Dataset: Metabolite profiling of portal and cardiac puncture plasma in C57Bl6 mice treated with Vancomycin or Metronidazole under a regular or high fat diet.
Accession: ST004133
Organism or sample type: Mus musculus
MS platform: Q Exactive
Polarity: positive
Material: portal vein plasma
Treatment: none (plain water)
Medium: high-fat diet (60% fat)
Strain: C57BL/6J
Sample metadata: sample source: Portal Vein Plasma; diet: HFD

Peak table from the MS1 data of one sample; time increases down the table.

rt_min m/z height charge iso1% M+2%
6.44 512.464 2.2e5 1 49 -
6.44 261.129 2.1e5 - - -
6.44 468.306 2.1e5 - - -
6.44 264.050 6.1e5 - - -
6.44 124.086 5.3e5 - - -
6.45 277.174 2.9e5 - - -
6.45 711.266 1.9e5 1 40 -
6.45 478.290 2.1e6 1 27 -
6.45 116.106 2.0e5 - - -
6.46 315.135 7.3e5 1 17 -
6.46 204.039 3.6e5 - - -
6.47 443.295 1.3e6 1 30 -
6.47 441.279 4.2e5 1 34 -
6.47 385.376 3.4e5 - - -
6.47 500.272 2.3e5 - - -
6.47 476.272 9.3e5 1 22 -
6.47 220.135 2.6e5 - - -
6.48 762.459 6.0e5 1 36 -
6.48 468.342 1.8e5 - - -
6.48 123.091 1.8e5 - - -
6.48 120.080 1.5e6 1 9 -
6.48 617.350 7.5e5 - - -
6.48 77.293 3.6e5 - - -
6.49 639.331 8.1e5 1 43 -
6.49 264.194 2.2e5 - - -
6.49 661.313 2.3e5 - - -
6.49 449.282 2.0e6 - - -
6.49 163.132 7.6e5 - - -
6.49 618.352 2.3e5 - - -
6.49 90.275 2.2e5 - - -
6.50 353.142 1.0e6 1 19 -
6.50 367.268 1.9e5 - - -
6.50 121.083 1.7e5 - - -
6.50 409.288 1.9e6 1 26 4
6.50 171.148 5.6e5 1 9 -
6.50 156.137 1.9e5 - - -
6.50 86.096 1.7e5 - - -
6.51 450.285 4.3e5 - - -
6.51 786.592 1.8e5 - - -
6.51 123.091 1.7e5 - - -
6.52 100.111 6.8e5 - - -
6.52 214.154 6.1e5 2 27 -
6.52 218.047 2.6e5 - - -
6.52 256.174 1.8e5 - - -
6.52 272.206 9.3e5 1 11 -
6.52 156.101 5.2e5 1 7 -
6.52 198.184 5.0e5 - - -
6.52 106.823 3.6e5 - - -
6.52 135.101 2.5e5 - - -
6.53 114.066 1.3e6 - - -
6.53 146.153 3.4e5 1 11 -
6.53 130.158 3.4e5 - - -
6.53 428.333 1.8e5 - - -
6.53 204.058 1.7e5 - - -
6.53 394.182 8.3e5 1 21 -
6.53 128.106 4.5e5 - - -
6.53 254.196 2.1e5 - - -
6.53 102.127 1.4e6 1 8 -
6.53 173.077 3.2e5 - - -
6.54 171.185 4.3e5 1 17 -
6.54 90.976 4.5e5 - - -
6.55 101.070 7.3e5 - - -
6.55 427.276 4.1e5 - - -
6.55 217.103 1.9e5 - - -
6.55 240.179 1.6e5 - - -
6.55 102.127 1.3e6 - - -
6.56 399.305 9.0e5 1 21 -
6.56 396.179 2.9e5 - - -
6.56 200.073 6.9e5 1 11 -
6.56 201.068 4.3e5 - - -
6.56 167.153 2.5e5 - - -
6.57 473.208 2.2e5 1 26 -
6.57 158.153 2.1e5 - - -
6.57 456.402 1.9e5 - - -
6.57 521.333 2.0e5 - - -
6.57 291.043 1.7e5 - - -
6.57 289.045 3.6e5 - - -
6.57 160.132 2.3e5 - - -
6.58 227.124 2.9e6 1 9 -
6.58 790.566 2.0e6 1 54 -
6.58 790.603 8.2e5 1 47 7
6.58 520.330 7.8e5 - - -
6.58 115.063 5.5e5 1 4 -
6.58 86.071 2.9e5 - - -
6.58 489.222 2.3e5 1 33 -
6.58 140.999 2.0e5 - - -
6.59 249.105 1.0e6 1 9 -
6.59 354.182 1.0e6 1 18 -
6.59 376.164 1.6e5 - - -
6.59 454.386 2.2e5 1 33 -
6.60 604.350 7.0e5 1 34 8
6.60 766.568 2.2e6 1 48 -
6.60 173.070 5.4e5 1 11 -
6.60 415.300 4.0e5 1 21 -
6.62 86.949 4.3e5 - - -
6.62 86.948 2.3e5 - - -
6.62 794.598 2.1e6 1 48 -
6.62 86.949 9.2e5 - - -
6.62 87.060 3.2e5 - - -
6.62 89.616 3.2e5 - - -
6.62 89.615 2.4e5 - - -
6.63 448.339 2.1e5 1 36 -
6.63 427.386 1.8e5 1 27 -
6.64 796.576 2.5e6 1 43 -
6.64 792.582 1.2e6 1 51 -
6.64 146.092 2.1e5 - - -
6.65 87.173 5.0e5 - - -
6.66 794.560 2.3e5 1 67 -
6.66 87.171 4.8e5 - - -
6.66 792.545 2.5e5 1 67 -
6.66 87.060 2.5e6 - - -
6.66 796.612 9.9e5 1 42 -
6.66 195.639 4.8e5 - - -
6.67 74.096 1.7e6 - - -
6.67 87.396 9.8e5 - - -
6.67 428.371 7.8e5 1 31 -
6.67 159.091 4.6e5 - - -
6.67 778.531 2.9e5 1 49 -
6.67 195.889 2.0e5 - - -
6.68 426.355 2.6e6 - - -
6.68 798.589 5.3e5 1 45 -
6.68 768.546 5.0e5 1 57 -
6.68 234.068 2.9e5 - - -
6.68 237.085 1.9e5 - - -
6.68 87.508 1.5e6 - - -
6.69 427.358 6.8e5 - - -
6.69 742.569 5.8e5 1 58 -
6.70 87.174 1.4e6 - - -
6.70 87.620 4.6e5 - - -
6.70 87.508 2.5e6 - - -
6.70 84.282 8.4e5 - - -
6.70 87.172 7.7e5 - - -
6.70 787.657 6.3e5 - - -
6.70 196.646 5.7e5 - - -
6.70 87.619 4.5e5 - - -
6.70 754.531 3.5e5 - - -
6.70 771.565 3.0e5 - - -
6.70 196.897 2.4e5 - - -
6.70 87.733 2.2e5 - - -
6.70 301.119 1.8e5 - - -
6.70 84.393 8.1e5 - - -
6.70 87.622 5.1e5 - - -
6.70 787.520 5.0e5 - - -
6.70 84.505 2.2e5 - - -
6.71 209.091 4.0e5 - - -
6.71 126.021 2.4e5 - - -
6.71 84.617 2.4e5 - - -
6.71 380.254 1.8e5 - - -
6.72 771.599 2.5e5 - - -
6.72 770.561 5.9e5 - - -
6.72 117.065 3.5e5 - - -
6.73 772.613 6.3e5 1 47 -
6.74 84.618 1.1e6 - - -
6.74 424.339 6.4e5 1 42 -
6.74 639.770 1.7e5 - - -
6.75 84.505 1.5e6 - - -
6.75 184.072 1.4e6 - - -
6.75 759.473 3.3e5 1 64 -
6.75 775.632 2.2e5 - - -
6.75 84.730 2.2e5 - - -
6.75 84.059 2.1e5 - - -
6.75 159.940 1.9e5 - - -
6.75 84.507 3.0e6 - - -
6.75 84.619 1.3e6 - - -
6.75 189.639 8.1e5 2 23 -
6.75 84.617 6.3e5 - - -
6.75 189.889 3.1e5 - - -
6.76 74.096 2.4e6 - - -
6.76 270.216 2.5e5 - - -
6.78 744.584 2.0e6 1 48 -
6.78 744.548 1.6e6 1 40 -
6.78 746.563 1.3e6 1 40 -
6.78 769.552 2.7e5 2 97 -
6.78 425.284 2.2e5 - - -
6.78 730.532 1.8e6 1 49 -
6.78 774.629 4.7e5 - - -
6.78 774.557 3.5e5 - - -
6.78 771.060 2.0e5 - - -
6.78 84.507 1.9e6 - - -
6.78 718.568 7.2e5 1 41 -
6.78 81.615 6.9e5 - - -
6.78 748.576 6.6e5 - - -
6.78 81.393 2.1e5 - - -
6.79 81.616 1.1e6 - - -
6.79 84.731 2.2e5 - - -
6.79 81.728 4.9e5 - - -
6.79 791.627 4.8e5 1 30 -
6.79 81.727 3.0e5 - - -
6.79 781.045 2.3e5 - - -
6.79 755.533 2.0e5 - - -
6.79 782.053 1.9e5 - - -
6.80 166.085 2.8e6 - - -
6.80 398.323 8.5e5 1 28 -
6.80 564.355 6.4e5 1 30 -
6.80 749.581 3.1e5 1 20 -
6.80 768.543 2.0e5 2 89 -
6.80 775.560 1.9e5 - - -
6.80 720.548 5.2e5 1 47 10
6.80 768.580 2.5e5 1 43 -
6.81 81.017 5.1e5 - - -
6.81 88.075 4.0e5 - - -
6.81 704.516 1.8e5 1 50 -
6.81 720.584 1.8e6 1 44 11
6.81 706.532 1.5e6 1 45 -
6.82 167.089 2.0e6 - - -
6.82 102.127 1.7e6 - - -
6.82 648.375 1.2e6 1 34 -
6.82 301.283 5.5e5 1 25 -
6.82 347.140 5.0e5 1 21 -
6.82 193.096 4.8e5 1 13 -
6.82 239.147 2.2e5 - - -
6.82 371.324 3.5e5 1 21 -
6.82 653.330 2.5e5 1 29 -
6.82 176.070 1.8e5 - - -
6.83 128.130 1.9e6 - - -
6.83 173.129 1.5e6 - - -
6.83 272.206 4.9e5 1 12 -
6.83 393.306 2.9e5 1 25 -
6.83 427.300 2.6e5 - - -
6.83 213.062 4.6e5 - - -
6.83 396.308 2.4e5 1 25 -
6.83 394.292 1.7e5 1 32 -
6.84 191.080 5.4e5 - - -
6.84 252.180 2.4e5 - - -
6.84 135.101 2.2e5 - - -
6.84 369.122 2.1e5 1 22 -
6.84 175.139 2.7e6 - - -
6.84 127.124 9.4e5 - - -
6.85 144.981 8.0e5 1 6 63
6.85 221.091 6.8e5 - - -
6.85 149.059 5.2e5 - - -
6.85 250.178 1.9e5 - - -
6.85 172.123 1.9e5 - - -
6.86 102.127 1.8e6 - - -
6.86 210.049 1.7e6 1 10 -
6.86 131.048 3.1e5 - - -
6.86 776.573 2.9e5 1 45 16
6.86 118.064 2.3e5 - - -
6.86 190.085 2.2e5 - - -
6.86 218.099 1.1e6 1 11 -
6.86 127.124 1.0e6 - - -
6.87 195.122 5.6e5 - - -
6.87 114.066 1.9e5 - - -
6.87 102.127 2.3e6 - - -
6.88 372.308 8.3e5 1 24 -
6.88 370.292 7.7e5 1 22 -
6.88 83.060 2.6e5 - - -
6.88 171.148 6.6e5 - - -
6.88 130.158 5.1e5 1 10 -
6.88 88.112 3.9e5 1 8 -
6.88 145.169 2.7e5 - - -
6.89 90.976 4.2e5 - - -
6.89 151.096 3.2e5 - - -
6.91 90.976 4.1e5 - - -
6.91 83.060 3.2e5 - - -
6.91 130.097 6.8e5 1 7 -
6.92 101.070 9.0e5 - - -
6.92 72.080 2.1e5 - - -
6.92 173.077 3.8e5 1 8 -
6.93 102.127 2.2e6 - - -
6.93 128.081 1.3e6 1 6 -
6.93 101.070 8.8e5 - - -
6.93 286.221 4.4e5 1 13 -
6.93 124.086 3.4e5 1 7 -
6.93 139.122 2.8e5 1 9 -
6.93 72.080 5.4e5 - - -
6.94 146.164 1.9e5 - - -
6.94 368.276 1.7e5 1 23 -
6.94 155.010 4.7e5 - - -
6.94 158.153 3.7e5 - - -
6.95 347.296 5.4e5 1 21 -
6.95 217.103 3.6e5 1 8 -
6.95 100.111 2.0e5 - - -
6.95 193.138 2.8e5 - - -
6.95 74.060 2.2e5 - - -
6.96 72.080 2.4e6 - - -
6.96 261.129 2.1e5 - - -
6.96 141.000 2.8e5 - - -
6.96 195.137 4.6e5 - - -
6.96 100.075 2.4e5 - - -
6.97 123.043 3.0e5 - - -
6.97 362.017 1.7e5 - - -
6.97 294.030 1.7e5 - - -
6.97 136.075 1.6e6 - - -
6.97 154.122 4.0e5 - - -
6.97 396.184 1.8e5 - - -
6.98 165.054 2.4e6 1 10 -
6.98 226.043 1.1e6 - - -
6.98 343.293 5.1e5 - - -
6.98 613.335 3.4e5 - - -
6.98 274.095 2.9e5 - - -
6.98 344.296 2.1e5 - - -
6.98 159.938 1.8e5 - - -
6.98 608.381 4.5e5 1 45 -
6.98 167.153 3.9e5 - - -
6.99 80.024 2.5e5 - - -
6.99 355.719 2.3e5 - - -
6.99 126.054 2.0e5 - - -
6.99 150.127 1.7e6 1 16 -
6.99 342.292 8.1e5 - - -
6.99 194.127 7.3e5 - - -
6.99 73.084 2.7e5 - - -
6.99 229.201 1.8e5 - - -
7.00 697.355 6.4e5 1 35 -
7.00 198.184 4.4e5 - - -
7.00 391.281 2.3e5 - - -
7.00 234.156 1.3e6 1 16 -
7.00 355.217 5.2e5 - - -
7.00 346.704 2.9e5 - - -
7.00 692.400 9.7e5 1 37 11
7.00 209.104 2.7e5 - - -
7.01 193.141 4.7e5 - - -
7.01 87.055 1.9e5 - - -
7.02 203.222 1.7e5 - - -
7.02 185.164 7.7e5 1 11 -
7.02 226.950 6.1e5 - - -
7.02 130.108 2.5e5 - - -
7.02 344.277 1.8e5 - - -
7.03 145.169 2.3e5 - - -
7.04 158.963 2.1e5 - - -
7.04 103.130 1.8e5 - - -
7.04 173.200 2.8e5 - - -
7.04 86.096 5.5e5 - - -
7.04 173.077 4.2e5 - - -
7.05 102.127 2.2e6 - - -
7.05 116.081 8.5e5 - - -
7.05 143.154 4.2e5 1 9 -
7.05 240.179 1.8e5 - - -
7.06 86.096 2.7e6 - - -
7.06 160.107 7.8e5 1 6 -
7.06 90.091 3.6e5 1 4 -
7.07 130.086 3.6e5 - - -
7.08 192.158 5.2e5 1 11 -
7.10 102.127 2.0e6 - - -
7.10 237.085 5.1e5 1 10 -
7.10 329.140 3.7e5 1 18 -
7.10 312.038 3.4e5 - - -
7.10 173.127 1.9e5 1 7 -
7.10 118.097 3.2e5 - - -
7.10 133.098 2.7e5 - - -
7.10 244.052 1.9e5 1 22 -
7.10 397.127 1.8e5 - - -
7.14 75.099 9.6e5 1 1 -
7.14 797.646 2.5e5 1 49 -
7.15 799.662 1.4e6 - - -
7.15 783.630 1.3e6 1 48 -
7.15 652.406 3.7e5 1 28 8
7.15 87.292 2.3e5 - - -
7.16 189.086 3.6e5 1 8 -
7.16 368.717 2.7e5 2 38 -
7.16 130.086 5.2e5 - - -
7.16 170.024 2.3e5 - - -
7.17 377.230 1.0e6 2 39 -
7.17 104.052 7.3e5 1 4 6
7.17 736.427 6.7e5 1 42 12
7.17 771.630 4.3e5 1 49 -
7.17 302.194 2.7e5 1 24 -
7.18 133.031 2.1e6 1 5 4
7.18 148.042 1.9e6 1 6 7
7.18 166.052 7.4e5 1 6 5
7.18 194.021 5.5e5 1 6 -
7.19 102.127 1.9e6 - - -
7.19 344.226 2.1e5 - - -
7.19 779.597 2.9e5 1 59 -
7.20 757.615 2.5e6 1 47 -
7.20 755.599 1.9e5 1 54 -
7.20 773.646 1.2e6 - - -
7.20 781.612 4.9e5 1 46 -
7.20 273.088 4.1e5 1 14 -
7.21 133.104 2.1e6 - - -
7.22 87.516 2.0e5 - - -
7.23 176.065 2.2e6 1 7 -
7.23 745.615 6.6e5 - - -
7.23 774.649 6.0e5 - - -
7.23 728.572 3.2e5 - - -
7.23 329.140 2.5e5 1 16 -
7.23 192.158 1.8e5 - - -
7.23 134.105 1.7e5 - - -
7.23 312.038 2.2e5 - - -
7.23 244.052 1.6e5 - - -
7.24 133.104 2.7e6 1 3 -
7.24 753.581 6.5e5 1 53 -
7.24 727.568 6.3e5 - - -
7.24 746.620 3.0e5 - - -
7.24 751.565 3.7e5 1 57 -
7.24 81.287 2.0e5 - - -
7.25 364.103 1.8e5 - - -
7.26 123.091 6.9e5 - - -
7.26 158.963 1.7e5 - - -
7.26 78.171 2.2e5 - - -
7.26 165.113 1.8e5 - - -
7.27 102.127 2.1e6 - - -
7.27 717.584 6.6e5 1 45 11
7.27 123.091 8.3e5 1 9 -
7.28 78.172 7.1e5 - - -
7.28 78.283 3.2e5 - - -
7.29 78.283 4.5e5 - - -
7.29 75.099 5.4e5 - - -
7.29 114.091 3.8e5 - - -
7.29 245.221 2.1e5 1 20 -
